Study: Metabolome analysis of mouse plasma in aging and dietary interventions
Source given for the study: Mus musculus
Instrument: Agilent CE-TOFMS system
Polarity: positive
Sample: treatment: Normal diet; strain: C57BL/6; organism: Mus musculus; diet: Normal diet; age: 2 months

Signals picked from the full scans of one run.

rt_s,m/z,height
3170,84.962,2.9e3
3171,67.238,2.9e3
3172,107.072,4.2e3
3172,125.039,3.0e3
3172,67.025,3.3e3
3174,68.023,4.3e3
3175,93.052,5.1e3
3176,69.000,5.0e3
3176,67.243,2.8e3
3178,68.013,3.7e3
3179,67.021,3.3e3
3180,66.230,8.1e3
3180,93.092,4.7e3
3180,66.493,5.3e3
3180,97.172,4.2e3
3181,67.171,3.7e3
3182,385.291,2.7e3
3182,55.037,1.1e4
3182,75.080,6.0e3
3183,66.474,5.5e3
3183,135.027,2.8e3
3186,66.024,8.9e3
3186,83.149,2.8e3
3187,93.091,5.1e3
3188,153.030,7.1e3
3189,425.213,7.0e3
3190,65.813,1.2e4
3190,425.220,6.8e3
3190,162.995,3.9e3
3192,66.484,5.6e3
3192,151.088,4.2e3
3192,66.865,3.5e3
3194,107.069,3.9e3
3196,93.089,4.3e3
3196,66.766,3.9e3
3197,116.996,5.8e3
3197,151.095,4.3e3
3197,107.072,3.6e3
3198,165.063,5.1e3
3198,457.353,3.2e3
